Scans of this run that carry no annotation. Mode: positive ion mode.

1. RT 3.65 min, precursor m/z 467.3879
MZ;relative abundance %
423.134;100
450.220;91
449.205;85
424.385;69
432.127;60
335.160;53
334.194;53
448.837;53
425.167;51
312.179;47
361.142;44
379.241;44
403.368;42
403.816;41
402.897;40
450.530;36
432.710;36
422.316;36
291.178;30
393.185;30
355.308;29
321.205;28
436.241;27
339.336;26
295.084;25
243.146;25
441.053;25
460.209;25
157.022;24
229.275;24
377.897;24
418.084;23
451.022;23
357.929;22
337.367;21
176.990;21

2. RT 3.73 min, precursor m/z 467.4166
MZ;relative abundance %
334.136;100
449.026;62
430.156;59
318.803;51
380.164;48
450.117;48
375.063;48
425.923;44
407.904;43
425.195;33
449.821;32
451.292;30
434.897;30
421.397;30
448.085;26
385.147;25
422.930;24
423.322;24
335.921;23
400.838;23
380.786;22
207.130;22
235.964;21
386.084;21
370.147;21
419.772;20
194.022;20
350.772;19
406.928;18
333.084;18
224.147;17
281.897;17
338.209;17
296.121;16
335.148;16
254.022;16

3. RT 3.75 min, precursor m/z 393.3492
MZ;relative abundance %
375.051;100
383.772;85
376.189;83
281.056;82
374.067;67
268.180;65
315.098;65
277.058;60
376.950;58
148.947;53
332.077;46
373.053;45
279.803;39
207.928;38
372.022;37
294.179;37
256.960;36
161.982;36
188.022;36
364.429;36
347.894;31
382.209;28
361.925;28
142.050;27
145.990;27
303.866;26
241.178;26
353.868;26
379.272;26
273.053;25
377.219;25
329.257;25
150.037;23
335.013;22
331.084;22
367.022;22

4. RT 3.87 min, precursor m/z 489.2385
MZ;relative abundance %
445.230;100
401.159;92
295.104;68
177.052;56
189.050;44
471.126;41
251.119;36
239.096;34
427.162;29
357.116;29
339.129;27
221.047;26
145.112;22
383.261;20
338.901;20
467.335;20
313.103;19
171.016;19
195.108;18
283.112;17
443.348;17
472.981;16
233.130;16
269.161;15
316.159;14
429.858;14
425.992;13
178.076;13
453.141;13
470.131;12
446.223;12
189.786;12
351.881;12
295.280;11
478.897;11
386.714;11

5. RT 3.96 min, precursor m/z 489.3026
MZ;relative abundance %
461.723;100
473.182;97
177.070;87
425.037;66
295.124;64
470.160;60
471.159;56
445.272;55
482.293;54
401.226;51
383.048;47
145.097;47
327.237;47
455.167;45
328.090;45
427.907;44
280.985;42
374.678;40
234.990;38
444.136;36
215.104;36
195.023;36
445.993;36
387.020;34
428.107;34
459.022;34
427.255;34
472.116;34
245.088;32
444.734;32
418.242;31
194.071;31
402.185;31
457.147;31
469.116;30
314.178;30

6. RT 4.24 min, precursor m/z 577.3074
MZ;relative abundance %
461.245;100
326.159;96
251.116;37
211.089;26
462.271;25
327.178;20
183.183;14
439.273;11
177.118;9
558.164;8
215.115;8
533.180;8
489.228;7
212.131;6
427.124;6
252.078;5
513.903;5
239.144;5
463.056;4
563.053;4
560.054;4
232.996;4
428.165;4
383.141;4
558.676;4
309.116;4
516.144;4
223.062;4
295.129;4
185.170;4
233.195;3
557.221;3
549.076;3
178.101;3
520.829;3
442.057;3

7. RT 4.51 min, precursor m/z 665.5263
MZ;relative abundance %
608.385;100
552.315;54
607.291;50
619.787;49
309.115;49
646.923;37
533.287;36
606.992;34
455.120;33
647.576;32
602.031;32
646.200;32
551.153;30
554.158;28
559.307;26
648.211;25
618.848;24
643.052;24
624.140;24
578.209;24
648.717;23
535.949;22
647.210;21
656.989;21
601.018;20
283.141;18
501.053;18
536.991;17
650.552;17
531.167;17
451.867;17
645.986;16
332.053;16
613.367;16
645.726;15
562.963;15

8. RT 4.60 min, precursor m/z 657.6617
MZ;relative abundance %
639.161;100
640.117;39
641.065;20
621.114;13
460.090;10
621.851;6
504.185;5
573.786;5
486.095;5
505.082;5
357.198;5
487.089;5
611.804;5
582.085;4
638.178;4
564.975;4
596.419;4
594.669;4
593.793;4
614.229;4
555.899;4
554.178;3
587.792;3
541.108;3
639.644;3
575.649;3
638.702;3
249.147;3
560.033;3
423.084;3
566.878;3
651.116;3
461.188;3
633.834;3
613.015;3
622.084;3

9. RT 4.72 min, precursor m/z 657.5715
MZ;relative abundance %
344.111;100
491.170;100
639.173;97
640.162;55
227.073;43
582.805;28
641.300;24
610.372;23
639.817;23
544.248;23
559.816;21
638.834;21
624.117;20
316.195;19
651.836;19
570.117;19
609.774;18
650.491;18
455.154;17
638.422;17
633.990;15
374.122;15
522.223;15
543.955;15
613.200;15
623.140;14
490.765;14
593.916;14
588.139;13
644.803;13
595.049;12
471.492;12
528.959;12
413.153;12
542.194;12
298.115;12

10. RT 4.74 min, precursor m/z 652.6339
MZ;relative abundance %
635.278;100
440.185;71
244.135;64
634.235;44
641.835;40
617.197;40
645.927;39
633.994;35
620.679;34
588.958;32
429.008;32
409.167;27
633.161;26
606.992;24
646.868;24
636.224;23
615.890;20
526.111;18
314.709;18
589.840;17
600.209;15
616.901;15
646.555;15
637.301;15
644.655;14
545.249;14
429.208;14
469.147;13
406.107;13
360.210;13
640.586;12
497.741;12
440.860;12
428.173;12
245.051;12
540.871;11

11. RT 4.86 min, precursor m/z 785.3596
MZ;relative abundance %
767.305;100
785.351;75
768.314;67
765.713;18
720.773;18
767.500;16
739.895;13
766.790;13
765.425;12
766.613;11
735.752;11
778.616;9
669.272;9
538.090;9
767.800;9
739.370;8
398.123;8
721.700;8
632.690;8
755.162;7
766.291;7
549.022;7
737.724;7
633.490;7
737.015;6
719.400;6
683.584;6
529.181;6
655.213;6
722.677;6
635.196;6
309.084;6
460.943;6
723.307;6
260.116;6
679.950;5

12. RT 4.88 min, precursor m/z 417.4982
MZ;relative abundance %
224.864;100
226.862;52
242.842;27
244.838;13
189.978;13
225.858;8
243.778;7
182.864;5
148.947;5
395.171;5
195.858;5
401.169;5
229.932;5
246.139;4
410.201;4
153.977;4
245.836;4
240.858;4
244.162;4
399.266;3
265.810;3
169.045;3
365.223;3
221.058;3
247.028;3
398.276;3
400.072;3
356.972;3
369.867;3
303.032;3
184.882;2
353.835;2
154.953;2
328.084;2
197.908;2
409.179;2

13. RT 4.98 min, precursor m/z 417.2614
MZ;relative abundance %
224.836;100
398.161;42
210.074;28
398.996;28
242.961;23
399.267;23
275.961;20
372.151;19
358.110;18
226.896;18
265.866;17
284.107;16
328.201;15
240.956;15
338.084;15
381.168;15
313.989;15
188.209;15
376.955;14
379.991;14
294.005;14
313.069;13
302.116;13
354.053;13
248.765;12
355.091;12
366.117;12
140.084;12
286.168;12
218.803;12
166.174;12
397.654;11
400.384;10
344.213;10
240.147;10
371.084;10

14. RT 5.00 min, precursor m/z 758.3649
MZ;relative abundance %
588.215;100
589.176;32
344.157;32
345.150;7
227.129;4
740.260;3
641.282;2

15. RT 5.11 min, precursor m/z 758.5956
MZ;relative abundance %
588.190;100
589.172;35
344.159;32
740.874;9
740.117;7
741.255;7
345.151;7
738.996;7
740.279;6
667.850;5
695.999;4
711.806;4
622.866;4
700.628;4
750.901;4
723.957;4
668.081;4
581.772;4
750.247;4
711.188;4
619.022;3
641.135;3
427.062;3
693.322;3
714.931;3
659.278;3
625.205;3
649.704;3
698.921;3
377.867;3
705.288;3
740.649;3
590.192;3
742.085;3
659.053;3
397.834;3

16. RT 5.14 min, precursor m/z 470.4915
MZ;relative abundance %
461.653;100
452.128;88
451.098;88
462.101;81
199.005;74
424.128;67
177.054;65
463.022;64
453.120;62
454.165;53
324.053;52
404.089;49
375.054;48
359.978;46
323.164;45
425.082;42
371.954;41
443.777;40
340.203;40
451.709;39
412.201;39
395.161;38
435.085;36
450.088;36
335.130;34
428.392;33
242.147;33
133.082;32
357.084;32
221.116;31
265.076;31
439.228;31
230.241;30
385.025;28
407.086;27
373.208;27

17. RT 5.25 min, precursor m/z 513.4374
MZ;relative abundance %
245.096;100
373.139;46
414.673;28
414.172;23
246.068;15
199.147;11
486.172;9
356.125;7
374.111;7
355.176;6
415.160;5
496.103;4
171.086;2
451.197;2
466.218;2
247.043;2
426.214;2

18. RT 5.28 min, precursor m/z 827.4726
MZ;relative abundance %
559.120;100
765.453;49
793.059;38
762.918;37
803.930;36
780.152;36
741.228;31
781.170;30
810.402;29
781.791;28
808.237;27
617.898;26
809.124;24
764.942;24
784.303;23
762.310;23
696.273;22
775.612;21
706.112;21
747.053;21
792.711;20
751.459;20
802.397;19
760.179;19
806.880;19
698.241;19
776.178;18
781.537;18
807.956;18
771.171;18
779.781;17
789.123;17
752.761;17
780.738;17
612.126;17
680.866;17

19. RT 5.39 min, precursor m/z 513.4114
MZ;relative abundance %
245.062;100
497.023;56
373.129;48
414.123;32
451.905;29
449.046;28
494.176;27
467.048;24
349.148;22
374.127;22
480.084;20
495.293;20
355.364;20
369.085;20
476.009;20
461.061;20
496.035;19
486.170;19
281.125;18
504.733;18
414.279;18
506.616;18
501.428;17
417.459;17
400.962;16
487.222;16
273.104;16
492.972;15
472.109;15
325.241;15
448.241;15
462.334;15
315.022;15
454.197;15
468.907;15
426.014;14

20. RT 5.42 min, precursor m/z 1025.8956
MZ;relative abundance %
827.330;100
828.343;44
781.338;34
782.386;16
583.218;9
584.180;7
764.288;6
1005.262;5
781.610;5
960.779;5
977.528;5
943.154;4
1009.053;4
962.211;4
978.513;4
978.884;4
1006.622;4
1007.927;4
879.464;4
979.945;4
682.231;4
651.170;4
682.451;3
924.773;3
683.263;3
1005.606;3
666.269;3
754.424;3
738.803;3
865.983;3
643.594;3
899.459;3
961.929;3
979.349;3
566.261;3
827.671;3

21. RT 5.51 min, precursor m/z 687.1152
MZ;relative abundance %
440.201;100
670.098;82
639.170;71
603.201;69
668.141;65
624.005;62
639.834;60
669.349;59
619.215;59
653.303;55
667.240;54
513.086;51
641.289;51
431.063;49
622.839;46
520.054;45
667.720;44
573.230;44
448.994;40
222.053;38
627.208;38
354.209;37
671.133;37
645.108;36
441.239;35
656.709;34
641.865;33
571.921;32
461.366;31
553.070;31
430.210;31
322.960;31
650.233;30
262.959;29
655.178;29
613.183;28

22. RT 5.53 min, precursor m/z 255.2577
MZ;relative abundance %
237.198;100
208.971;88
219.177;81
236.880;73
190.947;70
221.275;37
165.022;35
235.958;35
211.178;32
212.173;32
193.211;29
122.990;24
102.053;21
194.990;21
161.147;21
185.147;20
217.990;20
206.962;18
139.178;17
121.084;17
215.147;16
205.154;13
221.084;13
179.991;12
238.183;10
231.802;9
198.989;9

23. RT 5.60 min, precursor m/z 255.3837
MZ;relative abundance %
237.289;100
190.937;83
208.994;81
214.073;69
236.838;64
236.024;54
178.022;47
238.053;29
209.962;25
201.209;23
153.177;21
177.147;19
105.042;19
154.053;17
142.115;15
221.240;15
174.177;13
197.051;13
123.147;12
188.958;9
102.062;9
240.114;8

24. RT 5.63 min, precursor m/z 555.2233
MZ;relative abundance %
537.182;100
538.223;56
536.016;52
327.149;34
552.222;31
463.284;31
458.023;30
481.845;28
367.110;27
468.963;26
495.806;25
358.678;24
539.087;24
515.478;23
536.280;22
437.340;22
533.717;22
449.157;21
404.147;21
498.785;21
345.203;20
509.472;20
507.837;19
397.241;19
451.030;18
509.786;18
370.107;18
508.039;18
413.178;18
506.798;17
508.678;17
549.147;17
456.959;17
176.039;17
513.243;16
437.992;16

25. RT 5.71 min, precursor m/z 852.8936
MZ;relative abundance %
706.407;100
707.410;73
708.369;27
398.336;23
399.340;22
708.548;18
707.551;9
636.159;7
380.455;5
850.466;5

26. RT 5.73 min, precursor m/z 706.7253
MZ;relative abundance %
560.336;100
561.335;73
398.332;57
399.327;35
562.390;18
380.247;13
689.116;9
622.866;8
566.523;7
685.897;6
400.339;6
366.361;5
643.043;5
688.504;4
367.175;4
660.210;4
607.241;4
686.755;4

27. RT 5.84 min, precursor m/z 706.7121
MZ;relative abundance %
560.268;100
561.277;87
398.337;69
399.293;59
677.971;50
687.794;36
561.475;32
688.286;31
689.023;28
562.331;26
687.449;24
647.016;21
634.055;21
627.188;21
656.397;20
643.215;20
689.350;20
686.761;19
449.898;17
689.676;16
617.662;16
618.743;16
629.332;15
620.949;14
676.990;14
659.691;14
622.584;13
690.149;13
697.647;13
632.305;13
607.638;13
543.063;12
687.125;12
596.929;11
359.999;11
575.291;11

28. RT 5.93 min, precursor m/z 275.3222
MZ;relative abundance %
229.129;100
257.099;49
230.115;17
215.118;14
258.085;9
185.097;4
216.150;3

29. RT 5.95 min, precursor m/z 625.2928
MZ;relative abundance %
488.111;100
489.114;34
564.012;11
460.126;6
490.107;6
462.204;5
364.082;4
461.112;3
512.849;2
577.975;2
607.970;2

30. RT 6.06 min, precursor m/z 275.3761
MZ;relative abundance %
229.135;100
257.054;54
230.122;25
215.080;24
258.153;6
185.124;5
239.181;4
203.116;4
259.254;3
231.145;3
214.209;3
230.998;2
227.967;2
271.741;2

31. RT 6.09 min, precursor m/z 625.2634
MZ;relative abundance %
488.111;100
489.137;24
606.039;19
607.057;17
512.257;15
511.204;13
564.056;13
606.621;11
608.850;10
533.657;10
565.142;10
608.068;9
566.144;9
501.036;9
563.008;8
540.067;8
383.035;8
598.279;7
578.701;6
607.830;6
582.340;5
553.401;5
460.207;5
513.898;5
616.835;5
577.897;5
575.978;5
600.553;5
605.712;5
424.929;5
188.115;5
590.297;5
594.272;5
398.835;5
353.073;5
561.022;5

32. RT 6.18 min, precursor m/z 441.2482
MZ;relative abundance %
423.265;100
405.219;35
317.133;25
424.274;23
425.324;18
422.250;17
301.154;16
406.247;14
395.279;14
285.198;13
379.144;12
396.143;10
283.115;10
359.263;9
387.198;9
421.390;8
299.202;8
245.103;8
421.160;7
366.130;7
319.228;7
383.172;7
322.963;7
311.043;7
329.259;7
353.221;7
227.114;7
267.124;6
237.099;6
324.168;6
181.156;6
318.173;6
265.018;5
263.147;5
368.051;5
356.940;5

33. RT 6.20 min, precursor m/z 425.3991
MZ;relative abundance %
407.226;100
309.191;49
175.070;44
406.118;32
233.192;31
408.129;30
351.092;25
406.361;25
253.149;23
415.170;22
369.010;22
232.843;21
409.358;20
389.279;19
365.126;19
379.360;18
415.922;17
307.231;17
312.063;17
351.951;16
409.087;16
366.062;16
348.387;16
192.209;16
404.121;15
272.242;15
251.158;15
268.230;15
303.056;14
280.077;14
367.086;14
408.326;14
237.178;13
225.273;13
251.961;13
310.090;13

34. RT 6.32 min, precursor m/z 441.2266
MZ;relative abundance %
423.235;100
424.229;59
405.199;42
425.318;34
422.106;22
393.965;20
396.022;17
256.175;14
406.199;14
404.863;13
422.332;13
281.096;12
412.141;12
405.339;11
231.085;11
263.083;11
285.192;11
149.101;10
313.120;10
233.002;10
421.260;10
227.136;10
335.171;10
379.093;10
357.078;9
381.170;9
404.256;9
283.051;8
323.289;8
359.181;8
301.300;8
331.133;8
247.088;8
315.199;8
387.419;8
309.772;8

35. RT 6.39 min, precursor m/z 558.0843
MZ;relative abundance %
426.187;100
539.329;87
271.088;72
541.230;64
540.121;48
489.106;46
503.311;40
540.276;38
538.973;36
513.245;35
523.385;34
430.036;34
360.136;33
556.235;31
541.742;31
453.336;30
500.197;30
497.867;29
536.152;28
464.281;27
538.686;27
436.239;26
427.205;25
516.064;25
534.924;23
496.229;23
309.108;23
414.103;23
392.098;23
511.490;22
547.584;22
537.927;21
245.068;21
420.960;21
423.218;21
341.065;20

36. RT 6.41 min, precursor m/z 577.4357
MZ;relative abundance %
558.065;100
561.050;88
559.029;80
558.273;77
462.221;72
559.921;71
533.252;62
461.253;59
464.140;56
530.111;49
326.121;45
560.216;43
556.366;43
251.215;43
534.964;42
466.202;42
513.005;41
495.151;41
254.080;40
516.113;40
549.345;38
570.303;38
490.055;37
536.485;35
508.147;35
223.139;34
558.719;34
559.224;34
542.257;34
292.147;33
543.062;32
431.254;32
498.272;32
446.333;32
366.135;31
514.159;31

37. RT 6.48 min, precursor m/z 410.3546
MZ;relative abundance %
283.149;100
190.048;66
162.115;39
289.098;27
284.148;20
134.152;13
393.081;13
391.233;10
290.088;6
267.140;6
392.237;6
191.081;5
253.033;5
391.024;5
401.998;4
277.339;4
363.853;4
215.057;3
392.016;3
289.801;3
283.712;3
301.235;3
351.159;3
366.897;3
325.131;3
369.150;3
373.248;3
395.029;3
393.256;2
335.276;2
271.159;2
328.206;2
366.181;2
369.834;2
119.155;2
268.148;2

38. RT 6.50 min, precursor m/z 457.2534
MZ;relative abundance %
439.226;100
421.258;34
437.984;25
403.165;24
440.231;22
422.218;19
438.235;15
411.222;14
331.162;13
341.169;12
371.170;12
387.322;12
432.664;11
183.196;10
323.162;10
441.285;9
393.242;9
169.107;9
207.164;8
383.939;8
369.172;8
253.221;8
239.190;8
344.169;8
359.208;8
373.154;8
280.167;8
371.816;7
284.115;7
398.213;7
385.143;7
263.110;7
389.093;7
402.037;7
213.123;7
423.272;7

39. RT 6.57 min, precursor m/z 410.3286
MZ;relative abundance %
391.260;100
393.260;90
283.143;67
373.286;48
162.062;47
366.146;37
190.072;26
388.729;25
292.040;24
248.022;23
183.150;22
321.084;21
392.289;21
289.051;21
271.124;21
265.127;21
378.273;20
185.061;20
322.898;20
333.163;18
394.150;18
263.304;18
385.701;18
278.093;17
349.999;17
175.022;16
223.240;15
389.992;15
388.085;15
368.191;15
237.214;15
376.233;14
159.186;14
362.272;14
323.155;14
316.209;13

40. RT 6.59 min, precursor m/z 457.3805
MZ;relative abundance %
439.257;100
441.160;70
423.290;46
438.326;43
440.205;42
421.251;42
405.224;34
438.019;21
422.251;20
413.241;20
328.129;19
265.106;18
324.140;16
399.962;16
197.081;15
290.044;14
285.211;14
420.201;14
439.674;13
357.007;13
231.104;13
412.292;12
439.976;12
267.123;12
411.285;12
254.124;11
314.143;11
430.464;11
263.082;11
441.362;11
337.124;11
295.180;11
393.126;11
248.976;10
372.025;10
335.166;10

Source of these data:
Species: Fungi
Instrument: amaZon X
Preparation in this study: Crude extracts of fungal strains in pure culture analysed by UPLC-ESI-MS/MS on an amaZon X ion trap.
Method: UPLC-ESI-MS/MS, amaZon X
Setting: root endosphere isolate
Material: crude extract of pure fungal culture
Data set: Metabolomics-based chemotaxonomy of root endophytic fungi - UPLC-ESI-MS/MS dataset
MassIVE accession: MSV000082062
